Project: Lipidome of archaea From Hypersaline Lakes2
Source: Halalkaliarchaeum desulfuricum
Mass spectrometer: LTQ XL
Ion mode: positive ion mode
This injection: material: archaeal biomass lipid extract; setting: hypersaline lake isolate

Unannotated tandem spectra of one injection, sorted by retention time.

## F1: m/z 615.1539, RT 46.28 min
594.0783; 53 | 593.1720; 322 | 584.0557; 53 | 577.4339; 60 | 571.0634; 365 | 503.0114; 999 | 494.4517; 195 | 429.8186; 76 | 407.8390; 81 | 385.8446; 161 | 363.7271; 195 | 358.4060; 46 | 357.3317; 195 | 353.3620; 104 | 341.8833; 326 | 319.7706; 146 | 309.2811; 67 | 295.7310; 117 | 265.1603; 78 | 251.8076; 240 | 221.1682; 256 | 161.1790; 49

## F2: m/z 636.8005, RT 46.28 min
629.2231; 121 | 628.5914; 481 | 627.9291; 999 | 626.3190; 47 | 619.4781; 68 | 606.1126; 69 | 584.1575; 83 | 503.6115; 229 | 502.8941; 338 | 420.7076; 42 | 398.9814; 72 | 354.7631; 47 | 273.7972; 68 | 265.1768; 42 | 251.8304; 78 | 221.1517; 47

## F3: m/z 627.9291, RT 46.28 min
608.3730; 115 | 606.1838; 226 | 584.1201; 213 | 503.5645; 549 | 502.8784; 999 | 495.0809; 82 | 494.3320; 124 | 480.9138; 78 | 398.8779; 110 | 397.2209; 80 | 383.9788; 94 | 376.8880; 183 | 355.0858; 155 | 353.2192; 158 | 339.3911; 134 | 309.0883; 102 | 295.9434; 184 | 265.3202; 96 | 229.8007; 107 | 221.2265; 246 | 177.1864; 176 | 133.1656; 143

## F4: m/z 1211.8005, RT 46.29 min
1167.9922; 999 | 1124.6901; 370 | 1123.8860; 368 | 1017.5891; 343 | 987.6424; 939 | 973.6486; 524 | 882.7084; 367 | 793.5431; 500 | 753.3002; 308 | 749.2032; 373 | 727.9189; 344 | 709.4286; 348 | 661.4026; 449 | 621.7922; 521 | 617.4791; 775 | 533.0242; 299 | 529.4148; 346 | 485.2914; 586 | 441.2642; 532 | 357.2845; 565 | 353.4100; 611 | 313.3689; 460

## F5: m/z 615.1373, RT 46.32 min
593.7164; 64 | 592.8274; 102 | 571.0638; 177 | 502.9170; 999 | 494.5239; 218 | 480.7596; 91 | 385.8543; 118 | 363.9144; 244 | 357.3585; 188 | 341.8242; 292 | 326.9529; 61 | 319.8871; 125 | 313.3354; 107 | 295.7407; 80 | 273.7710; 155 | 265.2917; 97 | 243.2922; 129 | 229.8062; 171 | 221.0890; 266 | 199.1963; 101 | 177.1457; 166 | 133.0784; 95

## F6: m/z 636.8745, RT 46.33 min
628.6439; 599 | 627.9543; 999 | 626.9194; 106 | 625.9067; 48 | 620.7440; 43 | 619.5618; 75 | 606.2526; 80 | 584.7480; 57 | 504.1349; 101 | 503.1174; 467 | 421.0058; 51 | 398.7412; 48 | 383.2544; 49 | 377.0094; 77 | 317.6776; 64 | 295.7270; 63 | 251.7833; 124 | 229.7696; 54 | 221.2294; 62

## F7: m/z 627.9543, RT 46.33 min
608.4227; 70 | 606.0326; 218 | 584.1876; 198 | 562.1859; 97 | 503.5953; 322 | 502.8748; 999 | 495.0688; 65 | 494.3339; 265 | 442.7435; 52 | 398.8405; 60 | 383.2433; 63 | 376.7975; 166 | 354.9692; 190 | 317.8249; 48 | 309.2258; 66 | 295.7883; 103 | 273.8629; 50 | 265.1425; 79 | 251.7490; 280 | 243.2794; 40 | 221.0130; 140 | 133.1009; 93

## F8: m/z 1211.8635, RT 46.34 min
1168.8629; 412 | 1167.8102; 675 | 1124.8029; 416 | 1123.9438; 406 | 1079.6509; 477 | 1017.4368; 546 | 987.7339; 424 | 973.6830; 294 | 859.7288; 282 | 815.5564; 289 | 753.1781; 377 | 705.5563; 321 | 617.5176; 286 | 577.7260; 310 | 533.2732; 309 | 529.3538; 999 | 487.4632; 655 | 397.3117; 353 | 353.2982; 385 | 313.3419; 323 | 309.1654; 417 | 265.2816; 466

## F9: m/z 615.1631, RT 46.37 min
593.1667; 230 | 571.7241; 139 | 570.9257; 212 | 503.0179; 999 | 494.5924; 185 | 480.7970; 119 | 471.9337; 67 | 459.0901; 96 | 407.9435; 116 | 385.7204; 202 | 363.8378; 215 | 357.2824; 145 | 341.7505; 248 | 326.3473; 71 | 319.9567; 179 | 313.3131; 161 | 265.2994; 119 | 251.7219; 298 | 243.2794; 130 | 221.2420; 299 | 207.7718; 166 | 133.1705; 69

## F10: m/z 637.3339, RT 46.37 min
629.1599; 132 | 628.2370; 999 | 627.3577; 132 | 606.3139; 42 | 584.1643; 47 | 503.7264; 95 | 502.9436; 201 | 376.7461; 40 | 273.8980; 49 | 251.7971; 51

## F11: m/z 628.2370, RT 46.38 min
606.6573; 169 | 605.9547; 135 | 584.1135; 237 | 561.9340; 82 | 513.7463; 74 | 503.5763; 489 | 502.8334; 999 | 494.4111; 350 | 458.9784; 84 | 383.3695; 85 | 376.7034; 189 | 354.9154; 136 | 317.9348; 71 | 273.8743; 135 | 265.1494; 81 | 251.7426; 219 | 243.1684; 94 | 229.7920; 246 | 221.2142; 142 | 199.1866; 100 | 177.1692; 149 | 133.1552; 115

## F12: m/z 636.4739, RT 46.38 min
628.2603; 999 | 627.1778; 126 | 625.6989; 122 | 619.7516; 52 | 606.7464; 53 | 605.9758; 59 | 584.1003; 81 | 502.9004; 326 | 494.2102; 57 | 420.9704; 57 | 398.9584; 66 | 383.3951; 45 | 377.0111; 72 | 355.0032; 64 | 339.3068; 60 | 273.8316; 90 | 221.1305; 71 | 177.1991; 49

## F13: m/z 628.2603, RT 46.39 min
608.5034; 83 | 606.1895; 119 | 583.7278; 90 | 513.9581; 88 | 503.5015; 301 | 502.8549; 999 | 494.3700; 222 | 487.1172; 65 | 398.7672; 71 | 376.9405; 142 | 353.2264; 75 | 339.3901; 107 | 333.1866; 111 | 295.7309; 126 | 294.9798; 99 | 274.2808; 86 | 265.1786; 84 | 251.8696; 202 | 243.1581; 92 | 221.2414; 185 | 207.7808; 109 | 177.0471; 89

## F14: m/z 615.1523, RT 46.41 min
593.6827; 93 | 592.9050; 94 | 571.0532; 120 | 503.0509; 999 | 494.3067; 129 | 485.3960; 56 | 385.8685; 132 | 363.9533; 150 | 357.2264; 143 | 353.2605; 48 | 342.4156; 65 | 341.7361; 238 | 319.8987; 82 | 313.3519; 77 | 309.3682; 51 | 273.7692; 130 | 265.2287; 62 | 221.1211; 232 | 207.8065; 60 | 199.2265; 50 | 177.2310; 80 | 133.1197; 86

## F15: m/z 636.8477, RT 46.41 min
629.2340; 81 | 628.2162; 999 | 627.1863; 101 | 626.1771; 48 | 625.4612; 46 | 606.2776; 58 | 584.2703; 63 | 502.8153; 235 | 494.2770; 43 | 376.8759; 44 | 355.0369; 54 | 317.7863; 46 | 295.8625; 80 | 265.1533; 40 | 251.8453; 67 | 229.7834; 45 | 221.1292; 46 | 177.1869; 50

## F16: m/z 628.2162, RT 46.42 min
608.6823; 49 | 606.7535; 50 | 606.0571; 83 | 603.7070; 51 | 584.2797; 92 | 574.8790; 95 | 514.1330; 47 | 503.9192; 56 | 503.0520; 999 | 494.5606; 187 | 428.0750; 46 | 399.1518; 65 | 383.3055; 71 | 376.8752; 117 | 354.9136; 123 | 317.8893; 40 | 309.3653; 43 | 273.7736; 92 | 229.7423; 153 | 221.2688; 143 | 199.2240; 85 | 177.2205; 63

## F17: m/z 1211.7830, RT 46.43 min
1167.9458; 435 | 1125.0513; 318 | 1123.8683; 944 | 1061.5623; 332 | 991.8892; 461 | 988.3998; 621 | 987.4827; 999 | 973.2827; 399 | 841.4969; 431 | 837.4533; 505 | 793.5417; 342 | 772.7656; 430 | 749.5411; 412 | 705.3918; 407 | 617.2074; 502 | 573.3687; 659 | 529.4091; 371 | 441.3246; 394 | 397.3823; 352 | 357.2564; 635 | 353.2783; 348 | 309.2478; 415

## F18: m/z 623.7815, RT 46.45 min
616.1245; 85 | 615.2117; 999 | 571.2580; 74 | 503.5569; 140 | 502.8904; 177 | 386.0291; 84 | 363.8051; 50 | 357.2757; 43 | 342.0085; 62 | 251.7456; 50

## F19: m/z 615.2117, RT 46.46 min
592.9559; 105 | 571.0765; 113 | 503.0143; 999 | 494.3091; 270 | 480.4039; 42 | 419.4261; 58 | 407.7484; 80 | 397.2956; 41 | 385.8568; 99 | 363.8548; 197 | 357.3124; 77 | 341.8619; 245 | 319.7589; 102 | 309.3724; 42 | 295.7325; 68 | 273.9956; 72 | 265.1878; 87 | 251.7232; 171 | 229.7861; 151 | 221.1276; 127 | 177.0719; 112 | 133.1411; 63

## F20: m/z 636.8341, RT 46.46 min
629.1699; 134 | 628.1564; 999 | 626.9162; 133 | 625.6987; 71 | 619.6400; 44 | 584.1700; 61 | 504.0527; 67 | 503.1070; 378 | 383.4633; 44 | 354.9035; 48 | 273.8774; 67 | 221.2714; 50

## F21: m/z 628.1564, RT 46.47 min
605.9194; 160 | 584.2817; 194 | 514.1660; 72 | 513.4752; 54 | 503.0941; 999 | 495.0180; 54 | 494.2169; 117 | 480.8706; 51 | 398.9559; 80 | 383.3884; 70 | 376.8380; 57 | 354.8862; 106 | 353.3911; 66 | 309.2238; 47 | 273.7231; 219 | 265.1651; 49 | 229.8290; 138 | 221.2507; 179 | 199.1264; 65 | 177.1812; 111

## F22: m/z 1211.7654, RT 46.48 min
1168.8649; 211 | 1167.7513; 224 | 1123.8849; 999 | 1036.1223; 199 | 987.7361; 619 | 973.3736; 341 | 947.7692; 643 | 899.5860; 204 | 794.5236; 180 | 749.5367; 194 | 705.4538; 690 | 661.3361; 483 | 617.2729; 277 | 573.3661; 396 | 531.5256; 247 | 513.2345; 186 | 441.3423; 335 | 397.2926; 247 | 357.1846; 213 | 353.3964; 493 | 313.0103; 406 | 309.3492; 556

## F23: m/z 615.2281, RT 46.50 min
593.1907; 309 | 591.4286; 71 | 571.0903; 261 | 503.0794; 999 | 494.5539; 73 | 480.7521; 94 | 407.9289; 77 | 385.7467; 199 | 363.8939; 278 | 357.2581; 197 | 353.2774; 117 | 341.8478; 318 | 319.7502; 85 | 313.3615; 171 | 309.2975; 114 | 295.8895; 155 | 273.6991; 250 | 265.1394; 105 | 251.7299; 276 | 229.8004; 121 | 221.2487; 262 | 177.1198; 94

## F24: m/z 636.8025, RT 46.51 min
628.7484; 507 | 627.9634; 999 | 626.9146; 156 | 625.6383; 169 | 619.6325; 51 | 618.9572; 43 | 606.2146; 78 | 584.7986; 67 | 583.7536; 62 | 504.0893; 87 | 503.0727; 614 | 494.1574; 49 | 420.9652; 63 | 398.7325; 59 | 383.4704; 59 | 376.9688; 83 | 339.3127; 58 | 295.7842; 83 | 273.7076; 82 | 265.3023; 43 | 221.2715; 65 | 177.1695; 45

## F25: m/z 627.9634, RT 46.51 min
608.5091; 84 | 606.1031; 125 | 584.6599; 108 | 584.0436; 100 | 513.5621; 65 | 502.9451; 999 | 494.4740; 136 | 436.7425; 49 | 397.1939; 81 | 383.3780; 50 | 376.8403; 75 | 354.8350; 133 | 353.2169; 51 | 339.3312; 92 | 295.8518; 101 | 282.2409; 51 | 273.7049; 95 | 265.2723; 107 | 243.1912; 59 | 221.2519; 193 | 199.2091; 47 | 177.1688; 122

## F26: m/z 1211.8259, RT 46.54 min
1191.0981; 899 | 1168.8666; 426 | 1167.6694; 999 | 1124.2341; 284 | 1123.5461; 290 | 1106.0895; 298 | 929.5300; 289 | 899.6916; 393 | 859.7467; 466 | 827.6155; 378 | 709.6343; 364 | 705.4954; 302 | 663.6706; 329 | 661.5091; 353 | 658.9954; 314 | 617.4946; 629 | 573.4723; 321 | 485.3081; 649 | 441.5078; 699 | 399.3665; 496 | 397.2733; 711 | 357.0767; 928

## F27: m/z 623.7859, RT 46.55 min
615.6932; 524 | 615.0060; 999 | 606.3295; 53 | 592.9957; 74 | 571.2206; 111 | 504.0316; 71 | 503.1078; 400 | 407.7722; 62 | 385.9445; 135 | 364.0356; 106 | 357.1284; 50 | 341.8038; 58 | 320.0289; 42 | 313.3630; 50 | 273.8125; 69 | 265.2879; 43 | 229.8174; 44 | 177.1731; 45

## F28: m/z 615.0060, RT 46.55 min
593.6052; 69 | 592.9848; 256 | 571.6938; 115 | 570.9645; 156 | 548.8084; 54 | 503.1074; 999 | 480.7919; 67 | 407.8398; 59 | 385.8233; 108 | 363.8998; 249 | 357.2816; 189 | 341.8083; 207 | 319.8959; 145 | 313.3702; 104 | 295.7542; 81 | 273.8820; 96 | 265.1989; 148 | 251.7741; 183 | 229.7499; 137 | 221.2663; 188 | 199.1872; 70 | 133.1727; 122

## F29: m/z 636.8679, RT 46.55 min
629.1990; 121 | 628.1944; 999 | 627.1308; 141 | 625.9515; 81 | 619.7546; 77 | 584.2086; 75 | 503.9740; 60 | 503.1078; 350 | 398.8662; 66 | 377.0528; 41 | 355.0161; 46 | 251.7876; 56 | 229.7807; 42 | 221.1880; 58

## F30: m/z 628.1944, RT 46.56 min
605.9533; 105 | 584.5512; 117 | 583.9167; 74 | 513.6960; 93 | 502.9759; 999 | 494.5342; 288 | 485.9128; 52 | 420.9448; 55 | 398.6574; 90 | 383.1076; 64 | 376.9570; 179 | 354.7819; 115 | 353.3134; 61 | 339.9291; 48 | 339.1739; 70 | 332.9254; 47 | 295.9014; 195 | 265.1837; 103 | 221.1789; 140 | 199.1434; 125 | 177.1366; 152 | 133.1727; 116

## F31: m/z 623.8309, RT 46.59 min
616.2556; 71 | 615.1567; 999 | 593.2471; 64 | 571.2858; 70 | 503.5800; 134 | 502.8277; 137 | 385.8664; 46 | 363.9707; 68 | 342.0305; 72 | 295.8373; 45

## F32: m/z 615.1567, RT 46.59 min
592.9271; 203 | 591.6074; 63 | 571.1255; 238 | 533.1299; 50 | 503.0661; 999 | 494.9998; 100 | 494.2899; 263 | 480.7475; 67 | 407.7532; 55 | 385.9474; 224 | 363.8170; 210 | 357.3209; 167 | 353.1171; 75 | 341.9120; 320 | 319.7791; 207 | 313.3711; 153 | 309.3096; 59 | 273.7835; 226 | 265.2942; 69 | 251.7245; 331 | 221.0689; 189 | 133.1216; 77

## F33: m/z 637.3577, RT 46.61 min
629.2197; 196 | 628.1600; 999 | 627.1120; 150 | 619.6647; 47 | 584.2136; 48 | 504.0452; 42 | 503.1384; 293 | 398.9853; 42 | 376.9934; 44 | 273.8257; 65 | 251.7812; 43

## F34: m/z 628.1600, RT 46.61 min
608.5677; 64 | 606.0532; 165 | 584.1812; 128 | 503.5798; 464 | 502.8268; 999 | 494.3578; 258 | 481.0756; 72 | 398.8326; 53 | 397.1994; 64 | 377.9500; 64 | 376.9239; 95 | 356.0179; 49 | 354.8990; 190 | 332.7455; 61 | 309.3539; 60 | 295.7475; 172 | 265.1113; 71 | 243.1961; 115 | 221.1463; 111 | 207.7665; 76 | 177.1792; 138 | 133.1616; 55

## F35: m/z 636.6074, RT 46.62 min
629.1335; 103 | 628.1328; 999 | 626.9233; 115 | 625.7008; 147 | 619.5051; 85 | 605.9728; 46 | 584.1812; 63 | 503.5933; 206 | 502.8731; 288 | 398.9400; 68 | 377.0192; 61 | 295.8862; 79 | 273.9050; 71 | 265.1573; 46 | 177.1988; 50

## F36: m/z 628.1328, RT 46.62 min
608.4421; 100 | 606.1714; 149 | 584.3148; 97 | 582.8946; 62 | 581.6978; 58 | 503.5025; 388 | 502.8756; 999 | 481.0076; 114 | 445.5427; 57 | 397.4326; 153 | 374.7048; 94 | 354.8917; 123 | 353.3718; 74 | 352.2969; 70 | 339.3630; 88 | 309.2100; 85 | 295.8364; 96 | 283.3175; 59 | 251.7301; 136 | 229.8974; 165 | 221.1961; 160 | 177.1508; 184

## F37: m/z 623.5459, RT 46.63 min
616.1559; 57 | 615.1449; 999 | 606.3470; 44 | 593.2466; 66 | 571.1277; 86 | 503.1046; 359 | 407.7953; 49 | 385.7566; 61 | 364.0007; 74 | 357.2551; 51 | 342.0109; 112 | 313.2905; 46 | 295.6800; 63 | 273.8896; 54 | 251.7811; 61 | 229.9138; 62 | 221.2662; 53

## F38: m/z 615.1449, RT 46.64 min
593.6820; 78 | 592.9456; 200 | 591.2180; 88 | 577.1241; 59 | 570.9695; 191 | 502.9872; 999 | 494.2227; 187 | 459.3077; 49 | 385.8836; 77 | 364.0150; 275 | 357.3076; 120 | 341.7992; 272 | 319.8732; 106 | 317.9154; 83 | 313.2944; 115 | 295.7258; 86 | 273.8781; 107 | 265.1497; 95 | 243.3031; 57 | 229.8508; 158 | 221.2020; 155 | 133.1445; 53

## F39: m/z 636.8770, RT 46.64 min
629.1866; 173 | 628.2463; 999 | 627.4477; 304 | 626.1131; 74 | 620.1729; 46 | 619.3826; 54 | 606.2689; 78 | 584.2636; 73 | 503.5855; 190 | 502.9227; 264 | 399.0163; 56 | 355.0398; 61 | 273.7829; 64 | 265.2036; 43 | 251.8394; 69 | 221.2065; 45 | 177.2010; 43

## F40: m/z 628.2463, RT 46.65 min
608.4561; 75 | 606.0868; 137 | 603.6840; 78 | 583.8425; 146 | 504.1693; 94 | 503.0275; 999 | 494.4171; 195 | 459.1972; 73 | 420.7241; 71 | 398.6626; 118 | 383.2736; 91 | 376.8461; 220 | 354.8217; 178 | 339.3485; 85 | 295.3296; 152 | 273.8338; 105 | 265.1459; 105 | 243.2371; 74 | 229.8465; 143 | 221.2716; 245 | 177.1869; 141 | 133.1077; 83

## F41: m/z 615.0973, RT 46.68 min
593.1026; 210 | 570.9342; 146 | 502.9456; 999 | 494.5120; 180 | 480.8546; 46 | 385.8043; 90 | 363.9862; 186 | 357.1128; 63 | 341.8180; 274 | 320.0312; 82 | 313.2301; 132 | 309.1801; 50 | 295.7099; 57 | 282.1856; 53 | 273.8376; 163 | 265.2750; 52 | 243.2822; 68 | 229.9413; 177 | 221.2023; 116 | 199.1838; 115 | 177.1395; 105 | 133.1185; 106

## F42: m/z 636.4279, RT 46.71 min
628.6920; 572 | 627.9565; 999 | 627.2334; 325 | 626.1697; 150 | 625.4172; 191 | 620.2350; 114 | 619.4102; 123 | 618.5612; 91 | 606.0992; 101 | 584.2798; 158 | 503.9908; 93 | 503.1028; 817 | 406.4327; 98 | 398.9724; 116 | 377.6690; 68 | 376.7129; 120 | 354.9005; 121 | 353.2690; 81 | 339.3360; 88 | 295.8993; 117 | 273.8565; 116 | 221.1800; 117

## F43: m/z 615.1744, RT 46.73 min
592.9787; 298 | 577.4057; 78 | 571.0666; 411 | 549.1699; 112 | 503.4889; 260 | 502.8398; 999 | 494.4410; 229 | 480.6687; 85 | 363.7928; 324 | 357.3815; 208 | 341.7740; 427 | 319.7737; 193 | 317.7315; 110 | 313.3665; 115 | 309.2675; 170 | 295.9015; 165 | 273.8348; 194 | 265.2852; 97 | 229.7457; 282 | 221.1823; 240 | 177.0756; 176 | 133.0801; 203

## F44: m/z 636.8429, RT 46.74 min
629.7396; 64 | 628.7125; 803 | 628.0028; 999 | 627.1950; 405 | 625.8376; 151 | 620.2846; 68 | 619.4803; 153 | 618.6607; 97 | 617.7151; 57 | 608.5356; 59 | 606.1476; 111 | 584.7079; 87 | 504.0428; 125 | 503.1129; 662 | 494.2323; 68 | 398.9663; 89 | 376.9540; 99 | 317.7661; 92 | 273.8348; 114 | 251.8654; 80 | 221.2187; 131 | 177.2104; 79

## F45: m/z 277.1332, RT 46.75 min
259.2839; 218 | 217.1041; 999 | 199.1151; 241

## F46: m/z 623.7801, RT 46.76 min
615.2903; 999 | 614.5799; 113 | 593.2073; 58 | 571.2538; 62 | 503.6065; 121 | 502.8713; 170 | 385.9635; 66 | 363.7485; 55 | 341.9640; 51 | 295.9327; 44 | 221.2341; 43

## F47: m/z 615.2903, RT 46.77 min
592.9860; 182 | 571.7538; 87 | 571.0107; 171 | 518.2117; 63 | 503.0064; 999 | 494.4648; 233 | 480.6506; 60 | 419.4676; 67 | 385.8961; 160 | 363.7964; 360 | 357.2499; 113 | 341.8498; 179 | 320.0400; 121 | 313.3806; 94 | 295.8045; 66 | 265.2549; 57 | 243.2766; 112 | 229.7791; 172 | 221.2266; 205 | 199.1649; 56 | 177.1780; 171 | 133.1101; 86

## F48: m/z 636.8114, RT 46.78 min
629.3255; 146 | 628.6812; 262 | 628.0507; 999 | 627.0905; 212 | 626.0759; 108 | 625.4411; 75 | 619.6910; 72 | 618.8503; 120 | 606.7282; 50 | 605.8815; 52 | 585.0131; 42 | 584.2049; 52 | 574.7950; 45 | 503.6004; 243 | 502.8539; 370 | 494.2681; 49 | 398.6935; 46 | 376.6906; 61 | 354.9178; 42 | 265.1429; 47 | 221.2745; 48 | 177.1815; 75

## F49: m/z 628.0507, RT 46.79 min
618.2949; 41 | 608.4026; 48 | 606.1583; 91 | 585.2614; 44 | 584.0740; 42 | 582.8408; 52 | 503.0576; 999 | 494.5985; 187 | 462.6953; 45 | 420.8203; 82 | 398.8045; 74 | 397.7356; 54 | 375.9800; 47 | 354.8370; 96 | 339.3185; 44 | 273.7499; 63 | 265.1651; 79 | 251.7896; 76 | 240.2906; 48 | 221.1968; 91 | 177.1856; 73 | 133.1091; 49

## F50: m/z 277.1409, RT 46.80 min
259.2281; 196 | 217.1096; 999 | 199.0605; 192

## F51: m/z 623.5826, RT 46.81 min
615.6847; 362 | 615.0032; 999 | 613.9171; 45 | 606.7282; 73 | 605.6407; 54 | 593.6387; 60 | 593.0118; 40 | 571.1705; 80 | 504.1432; 41 | 503.1540; 388 | 386.0320; 85 | 363.7989; 68 | 357.3253; 53 | 341.9921; 87 | 295.8533; 64 | 251.8819; 73 | 229.8685; 42 | 221.1631; 55 | 177.1981; 51

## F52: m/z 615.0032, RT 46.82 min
592.9495; 223 | 591.4230; 85 | 571.6371; 88 | 570.9861; 151 | 502.9836; 999 | 494.5546; 144 | 481.1808; 86 | 419.5058; 48 | 407.7960; 159 | 385.8852; 115 | 363.8468; 182 | 357.2710; 174 | 341.7725; 261 | 319.7819; 125 | 313.2651; 149 | 309.3220; 72 | 295.7397; 133 | 283.3070; 47 | 282.3361; 51 | 265.2804; 56 | 243.2832; 92 | 221.1791; 203

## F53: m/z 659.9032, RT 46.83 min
652.2073; 95 | 651.2358; 999 | 642.6316; 43 | 629.2631; 58 | 607.6468; 44 | 525.5710; 122 | 524.8859; 153 | 406.4061; 323 | 399.9023; 49 | 385.3484; 59 | 377.9896; 64 | 355.8193; 60 | 341.3119; 41 | 277.2695; 291 | 273.8991; 61 | 229.8698; 46 | 221.1931; 56 | 177.2285; 40

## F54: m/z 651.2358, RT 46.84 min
635.6943; 174 | 629.3138; 259 | 607.2286; 172 | 605.1162; 186 | 585.0418; 133 | 525.5841; 328 | 524.9118; 999 | 516.1638; 199 | 421.9586; 204 | 399.8871; 262 | 385.3156; 148 | 378.2396; 201 | 355.8447; 262 | 353.2411; 182 | 341.3156; 201 | 333.8472; 226 | 282.2906; 116 | 273.8028; 215 | 265.1743; 132 | 252.1320; 197 | 229.8919; 512 | 221.1851; 256

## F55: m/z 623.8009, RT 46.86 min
615.6611; 542 | 614.9744; 999 | 614.2171; 154 | 606.2964; 78 | 605.2947; 59 | 593.2862; 75 | 571.1225; 69 | 504.0064; 47 | 503.1491; 386 | 494.2260; 52 | 407.6963; 45 | 386.0739; 78 | 364.0189; 86 | 357.3137; 55 | 341.7939; 67 | 320.0998; 44 | 317.9362; 42 | 313.3907; 50 | 273.8191; 87 | 229.7443; 62 | 221.2189; 59 | 177.2261; 43

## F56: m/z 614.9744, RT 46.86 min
593.6425; 81 | 592.8208; 280 | 591.4616; 90 | 571.1926; 264 | 503.5052; 354 | 502.8528; 999 | 495.1081; 77 | 494.2392; 259 | 480.8233; 160 | 429.8720; 82 | 385.7787; 226 | 363.7719; 203 | 357.3553; 186 | 342.0006; 454 | 319.8304; 155 | 313.3337; 176 | 273.7491; 219 | 265.2633; 139 | 251.7904; 356 | 221.1853; 303 | 177.1854; 201 | 133.1630; 130

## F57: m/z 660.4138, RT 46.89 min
651.7914; 765 | 651.0143; 999 | 642.4946; 40 | 629.1784; 83 | 607.7478; 43 | 606.9472; 50 | 597.9379; 45 | 526.2632; 59 | 525.0767; 269 | 516.4617; 46 | 421.7453; 44 | 406.3351; 269 | 400.0390; 67 | 385.3830; 63 | 377.9002; 49 | 356.0216; 72 | 317.8747; 43 | 277.1500; 249 | 273.7144; 41 | 251.7628; 50 | 221.1190; 48 | 177.1956; 41

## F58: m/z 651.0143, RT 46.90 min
635.2922; 61 | 629.8578; 72 | 628.9127; 198 | 607.1073; 289 | 525.9778; 50 | 525.0955; 999 | 516.4595; 166 | 502.8885; 51 | 421.7963; 112 | 399.7310; 191 | 385.4032; 156 | 377.8338; 149 | 355.8502; 275 | 333.8353; 130 | 317.6843; 81 | 295.9141; 135 | 265.2682; 137 | 251.8506; 122 | 221.1937; 110 | 207.8274; 116 | 177.1982; 91 | 133.1432; 93

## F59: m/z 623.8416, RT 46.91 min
615.6745; 396 | 614.9346; 999 | 614.0039; 109 | 606.6096; 78 | 605.2202; 42 | 593.2789; 65 | 571.5692; 45 | 504.0429; 49 | 503.1056; 310 | 385.6999; 74 | 363.9892; 86 | 357.2618; 42 | 341.8478; 48 | 273.9127; 48 | 251.8061; 64

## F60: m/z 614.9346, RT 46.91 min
593.2574; 200 | 570.9266; 197 | 503.0603; 999 | 494.6029; 126 | 480.7530; 140 | 419.4568; 89 | 397.2440; 78 | 385.8602; 134 | 363.7574; 180 | 361.7268; 66 | 357.3363; 162 | 342.3402; 73 | 341.6736; 232 | 319.8783; 183 | 313.3756; 102 | 295.7530; 89 | 273.9116; 116 | 265.2038; 151 | 221.1021; 162 | 199.2356; 138 | 177.2184; 138 | 133.1361; 130

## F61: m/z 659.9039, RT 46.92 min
652.6441; 42 | 651.6778; 567 | 651.0023; 999 | 643.3132; 51 | 642.2128; 66 | 629.2730; 92 | 607.6716; 81 | 606.9691; 63 | 526.0848; 54 | 525.0872; 426 | 421.8592; 50 | 406.3477; 192 | 400.0132; 94 | 385.4373; 56 | 377.8084; 71 | 356.0024; 80 | 277.1623; 153 | 273.7711; 92 | 251.8129; 76 | 229.8482; 55 | 221.2737; 57 | 177.1444; 65

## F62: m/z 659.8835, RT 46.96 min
651.7722; 599 | 650.9625; 999 | 629.3932; 100 | 608.2983; 43 | 607.1769; 128 | 526.1957; 66 | 525.0999; 448 | 421.9958; 65 | 406.3320; 109 | 399.9147; 110 | 385.3349; 60 | 378.0261; 122 | 356.0237; 86 | 334.0161; 43 | 317.7677; 44 | 295.7970; 54 | 277.1571; 96 | 273.8181; 75 | 251.8602; 49 | 229.7834; 42 | 221.2078; 70 | 177.2215; 47

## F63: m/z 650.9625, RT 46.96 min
635.2803; 192 | 629.2047; 246 | 606.8877; 135 | 526.0223; 99 | 525.0659; 999 | 516.4736; 152 | 508.4737; 74 | 503.1483; 75 | 421.8946; 77 | 399.8659; 164 | 385.3852; 152 | 377.7517; 278 | 355.9587; 341 | 353.4006; 69 | 341.3780; 103 | 333.6690; 181 | 317.7953; 78 | 309.3093; 89 | 295.6797; 181 | 273.8446; 192 | 265.2264; 138 | 251.7643; 244
